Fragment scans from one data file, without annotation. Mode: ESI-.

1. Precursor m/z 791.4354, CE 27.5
61.9883 <701>
78.9591 <198>
88.0906 <111>
126.0029 <123>
209.1181 <775>
253.0933 <149>
277.2164 <999>
400.2377 <123>
578.9036 <206>
757.4007 <173>
791.4314 <195>

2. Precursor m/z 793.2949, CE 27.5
61.9883 <26>
73.0295 <81>
99.9259 <103>
116.9286 <999>
117.0194 <127>
117.9287 <54>

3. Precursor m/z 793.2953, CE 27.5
61.9882 <41>
73.0295 <51>
99.0452 <27>
99.9258 <110>
116.9286 <999>
116.9724 <45>
117.0193 <80>
117.9287 <53>

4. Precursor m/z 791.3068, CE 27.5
57.0345 <31>
61.9883 <145>
99.0452 <999>
100.0487 <37>
116.9285 <73>
159.0812 <30>
185.0970 <34>
197.0973 <39>
201.0916 <46>
203.1074 <89>
213.0914 <40>
215.1073 <99>
231.1024 <68>
233.1182 <345>
245.0817 <110>
247.0972 <64>
257.0816 <89>
259.0971 <62>
275.0925 <141>
277.1079 <205>
377.1607 <94>
415.2490 <39>

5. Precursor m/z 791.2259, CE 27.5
79.9574 <255>
135.0455 <28>
163.0401 <376>
164.0436 <20>
178.0635 <449>
179.0672 <28>
193.0869 <409>
194.0902 <25>
273.0438 <999>
274.0470 <71>

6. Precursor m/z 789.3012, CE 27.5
59.0137 <23>
79.9573 <23>
85.0295 <27>
95.9523 <21>
96.9601 <366>
97.0658 <26>
135.0449 <24>
135.0813 <22>
177.0410 <29>
191.0561 <118>
221.0813 <32>
227.1285 <20>
256.9968 <20>
293.1036 <76>
393.1223 <999>
394.1255 <97>

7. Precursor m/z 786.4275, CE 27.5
61.9883 <999>
80.9651 <20>

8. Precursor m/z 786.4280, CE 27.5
61.9883 <999>
79.9573 <27>
80.9651 <155>
94.9808 <31>
164.9864 <22>
225.0075 <26>

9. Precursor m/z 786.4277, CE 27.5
61.9883 <999>
80.9651 <41>

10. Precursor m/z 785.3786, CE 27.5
61.9883 <999>
63.9624 <21>
71.0138 <87>
78.9859 <78>
79.9573 <166>
80.9652 <886>
85.0297 <30>
87.0088 <30>
94.9808 <192>
101.0244 <30>
106.9806 <41>
116.9286 <88>
122.9760 <33>
125.0245 <30>
134.9758 <60>
148.9915 <78>
152.9861 <56>
164.9862 <137>
206.9967 <35>
225.0074 <211>
277.2176 <31>
785.3781 <775>

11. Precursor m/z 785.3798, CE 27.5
61.9883 <999>
79.9574 <27>
80.9652 <169>
94.9809 <35>
164.9862 <24>
225.0074 <41>
785.3779 <146>

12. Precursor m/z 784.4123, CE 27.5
61.9883 <999>
80.9651 <32>
277.2168 <26>

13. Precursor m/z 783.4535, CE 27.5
59.0137 <80>
61.9883 <156>
71.0137 <43>
78.9589 <22>
79.9572 <22>
80.9652 <163>
83.0503 <33>
89.0244 <28>
94.9810 <31>
101.0243 <31>
148.9913 <27>
163.1130 <28>
165.1284 <31>
209.1182 <782>
210.1211 <59>
225.0073 <56>
227.1287 <101>
235.0826 <50>
253.0932 <95>
277.2172 <999>
278.2206 <105>
329.1382 <26>

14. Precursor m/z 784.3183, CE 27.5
61.9883 <999>
99.0452 <29>
209.1182 <26>

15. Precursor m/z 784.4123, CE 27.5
61.9883 <999>
80.9651 <32>
277.2168 <26>

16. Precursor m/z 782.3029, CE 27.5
61.9883 <999>
99.0451 <22>

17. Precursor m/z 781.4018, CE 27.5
61.9883 <98>
68.9957 <999>
71.0138 <28>
79.9572 <45>
80.9651 <225>
94.9809 <49>
112.9856 <816>
164.9862 <37>
225.0072 <64>
407.2793 <48>
781.4052 <290>

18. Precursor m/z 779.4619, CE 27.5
61.9883 <37>
79.9577 <20>
96.9601 <724>
265.1476 <999>
266.1508 <75>

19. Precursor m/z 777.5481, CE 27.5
61.9883 <999>

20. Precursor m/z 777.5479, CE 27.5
61.9883 <999>

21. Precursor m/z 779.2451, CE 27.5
79.9573 <207>
80.9651 <54>
164.0478 <825>
165.0513 <47>
179.0712 <692>
180.0745 <36>
259.0278 <999>
260.0310 <65>

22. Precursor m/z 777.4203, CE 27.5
61.9884 <200>
87.9465 <37>
88.9061 <37>
95.0506 <39>
150.0805 <38>
201.1132 <353>
202.1149 <46>
209.1181 <534>
227.0949 <41>
227.1282 <140>
235.0821 <107>
253.0934 <148>
277.2172 <999>
278.2209 <124>
376.0172 <37>
376.9230 <43>
426.8491 <39>
437.2047 <77>
461.5471 <40>
513.3030 <83>
519.4691 <45>
777.4145 <207>

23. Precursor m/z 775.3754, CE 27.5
59.0138 <34>
164.0479 <976>
165.0511 <55>
179.0713 <999>
180.0748 <57>
191.0556 <21>
341.1241 <326>
342.1264 <29>

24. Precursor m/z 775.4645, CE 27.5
79.9573 <35>
96.9601 <999>

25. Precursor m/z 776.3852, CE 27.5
61.9883 <999>

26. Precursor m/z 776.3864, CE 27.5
61.9883 <999>

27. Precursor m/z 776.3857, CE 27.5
61.9883 <999>

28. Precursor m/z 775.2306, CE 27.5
79.9573 <266>
135.0450 <33>
163.0400 <455>
164.0433 <20>
178.0634 <516>
179.0670 <31>
193.0868 <450>
194.0901 <30>
273.0437 <999>
274.0471 <71>

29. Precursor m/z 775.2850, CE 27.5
79.9573 <248>
96.9601 <73>
135.0450 <42>
163.0400 <413>
164.0429 <27>
178.0634 <469>
179.0676 <27>
193.0868 <427>
194.0901 <38>
273.0437 <999>
274.0469 <81>

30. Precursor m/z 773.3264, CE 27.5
61.9883 <40>
78.9590 <51>
79.9573 <35>
96.9601 <999>

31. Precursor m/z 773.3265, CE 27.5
61.9883 <44>
78.9590 <40>
79.9574 <39>
96.9601 <999>

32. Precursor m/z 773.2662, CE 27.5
59.0138 <29>
85.0295 <29>
148.0530 <999>
149.0562 <54>
163.0765 <973>
164.0797 <60>
231.1026 <31>

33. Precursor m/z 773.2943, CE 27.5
59.0137 <27>
61.9883 <150>
78.9591 <23>
96.9603 <45>
99.0452 <999>
100.0485 <31>
159.0813 <25>
171.0815 <21>
185.1187 <22>
191.0560 <23>
201.0920 <40>
213.0917 <49>
231.1021 <105>
245.0816 <61>
257.0821 <66>
275.0920 <94>
469.0514 <25>
475.1973 <143>
476.1999 <35>
773.2927 <111>

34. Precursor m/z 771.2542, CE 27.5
79.9573 <250>
135.0453 <33>
163.0400 <445>
164.0431 <21>
178.0634 <519>
179.0668 <35>
191.0562 <59>
193.0868 <455>
194.0904 <31>
273.0437 <999>
274.0471 <91>
275.0414 <20>

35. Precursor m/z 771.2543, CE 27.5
79.9574 <257>
135.0450 <48>
163.0401 <460>
164.0432 <24>
178.0635 <537>
179.0666 <31>
191.0561 <44>
193.0869 <468>
194.0899 <29>
273.0437 <999>
274.0471 <79>

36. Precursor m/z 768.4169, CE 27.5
61.9883 <999>
80.9652 <24>

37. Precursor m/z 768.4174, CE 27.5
61.9883 <999>

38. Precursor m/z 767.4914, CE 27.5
60.9930 <163>
88.0040 <24>
88.9880 <999>
89.0243 <51>

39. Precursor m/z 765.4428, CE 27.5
59.0138 <140>
61.9882 <68>
71.0137 <46>
79.9573 <35>
80.9652 <196>
94.9807 <42>
101.0244 <35>
116.9287 <52>
164.9865 <43>
181.1233 <30>
191.1078 <76>
209.1181 <539>
210.1218 <29>
225.0074 <59>
235.0815 <51>
253.0932 <79>
277.2171 <999>
278.2207 <87>
407.2805 <40>
408.2838 <42>
409.2863 <31>
445.2075 <52>

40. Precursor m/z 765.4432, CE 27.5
59.0138 <267>
61.9882 <20>
71.0138 <44>
79.9574 <34>
80.9652 <211>
94.9808 <42>
101.0247 <29>
125.0241 <26>
148.9915 <24>
164.9860 <38>
209.1182 <999>
210.1217 <64>
225.0073 <65>
235.0827 <35>
253.0929 <71>
277.2171 <896>
278.2211 <102>
409.2962 <39>

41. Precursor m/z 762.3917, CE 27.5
61.9883 <999>

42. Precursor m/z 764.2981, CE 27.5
79.9574 <243>
135.0454 <35>
163.0401 <400>
164.0436 <23>
178.0635 <460>
179.0670 <36>
193.0869 <440>
194.0903 <33>
273.0438 <999>
274.0468 <72>

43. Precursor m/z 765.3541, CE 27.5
60.9931 <183>
61.9883 <64>
88.0039 <40>
88.9880 <999>
89.0244 <139>

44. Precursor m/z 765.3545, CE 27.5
60.9930 <169>
61.9883 <28>
88.0040 <33>
88.9880 <999>
89.0244 <126>

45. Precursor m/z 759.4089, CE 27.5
59.0140 <43>
61.9883 <746>
78.9591 <105>
80.9652 <51>
152.9957 <69>
209.1179 <580>
227.1289 <129>
235.0820 <45>
253.0931 <88>
277.2168 <999>
278.2212 <101>
298.3599 <35>
447.2159 <60>
677.7488 <45>

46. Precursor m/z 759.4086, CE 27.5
61.9883 <999>
66.0058 <27>
71.0138 <31>
78.9589 <56>
152.9957 <72>
163.1125 <40>
209.1182 <668>
210.1213 <54>
227.1284 <135>
253.0918 <36>
255.2320 <35>
277.2173 <439>
278.2193 <35>
389.9528 <29>

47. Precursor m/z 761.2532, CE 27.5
59.0138 <54>
79.9573 <256>
135.0453 <45>
163.0401 <450>
164.0437 <28>
178.0634 <471>
179.0662 <33>
193.0869 <467>
194.0903 <35>
273.0437 <999>
274.0468 <64>
497.2748 <80>
539.2848 <79>

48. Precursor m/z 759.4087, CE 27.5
61.9883 <999>
78.9589 <348>
131.8799 <136>
152.9956 <230>
185.1176 <166>
203.9836 <146>
236.8796 <146>
277.2159 <288>
301.2166 <242>
333.3126 <176>
342.7746 <161>
425.1655 <176>
732.9774 <142>

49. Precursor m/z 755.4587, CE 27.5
59.0138 <51>
61.9883 <49>
71.0139 <47>
78.9589 <51>
83.0503 <46>
101.0243 <26>
152.9960 <26>
163.1129 <37>
165.1286 <25>
209.1182 <999>
210.1215 <69>
227.1285 <111>
235.0819 <31>
253.0925 <90>
259.1537 <55>
277.2171 <721>
278.2203 <87>
293.2475 <20>
299.0924 <23>
379.2481 <20>
445.2030 <28>
637.3378 <22>

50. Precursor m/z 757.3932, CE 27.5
61.9882 <502>
78.9592 <238>
94.8960 <210>
225.1128 <763>
277.2169 <999>
278.2169 <305>
461.2050 <318>
721.4174 <266>
757.4023 <624>

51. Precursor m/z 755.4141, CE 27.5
59.0139 <328>
61.9883 <999>
78.9589 <478>
80.9651 <431>
199.1337 <456>
263.2548 <201>
277.2169 <961>
490.0106 <215>

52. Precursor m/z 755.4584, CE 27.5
59.0137 <38>
61.9884 <67>
71.0138 <40>
78.9591 <86>
83.0502 <37>
152.9958 <54>
209.1182 <999>
210.1221 <62>
227.1284 <85>
253.0922 <88>
255.1029 <75>
259.1545 <129>
277.2171 <514>
278.2206 <65>
293.2478 <91>
299.0921 <46>
335.2584 <95>
379.2483 <361>
380.2517 <55>
593.3490 <39>
637.3348 <69>
655.3463 <35>

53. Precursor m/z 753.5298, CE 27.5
61.9883 <52>
78.9591 <40>
80.9652 <35>
152.9962 <26>
255.2337 <22>
399.2538 <999>
400.2572 <141>

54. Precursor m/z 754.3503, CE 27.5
61.9883 <999>

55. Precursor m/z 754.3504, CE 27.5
61.9883 <999>

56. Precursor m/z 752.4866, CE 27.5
61.9883 <52>
78.9590 <59>
165.0924 <22>
224.0694 <23>
233.1545 <999>
234.1579 <78>
279.2328 <277>
280.2357 <27>
297.1534 <21>
504.3098 <313>
505.3123 <48>

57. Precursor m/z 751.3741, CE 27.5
61.9883 <43>
72.9931 <36>
75.0087 <999>
277.2171 <36>
397.1349 <68>
415.1456 <21>

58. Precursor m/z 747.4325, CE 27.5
61.9883 <23>
101.0608 <251>
203.1078 <67>
247.0972 <131>
259.0973 <36>
277.1080 <49>
279.1239 <26>
335.2225 <999>
336.2256 <108>
349.1669 <24>

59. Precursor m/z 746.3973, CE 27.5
61.9883 <999>
78.9590 <42>
125.0973 <75>
171.1025 <32>
187.0971 <28>
277.2163 <44>
683.4000 <168>
684.4066 <51>

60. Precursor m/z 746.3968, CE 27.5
61.9883 <999>

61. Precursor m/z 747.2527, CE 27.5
59.0138 <999>
61.9883 <181>
78.9590 <80>
79.9572 <41>
80.9651 <167>
94.9811 <63>
152.9957 <41>
164.9865 <45>
171.1034 <42>
225.0078 <55>
265.1467 <37>
277.2166 <50>
512.1351 <46>
526.1490 <98>
601.1950 <81>
602.1953 <37>
614.2026 <518>
615.2017 <185>
646.1894 <69>
687.2294 <85>
688.2292 <42>
747.2504 <560>

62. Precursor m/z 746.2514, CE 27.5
61.9883 <999>

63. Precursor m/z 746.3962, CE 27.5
59.0137 <46>
61.9883 <999>
78.9591 <26>
80.9650 <67>
125.0971 <81>
171.1025 <25>
187.0976 <78>
225.0072 <23>
255.2328 <21>
277.2172 <36>
423.1860 <28>
614.2030 <23>
683.4013 <178>
684.4061 <40>

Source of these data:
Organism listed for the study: Helianthus annuus
MS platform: Q Exactive
Study: Reference metabolome of Helianthus annuus, several tissues, redundant spectra removed
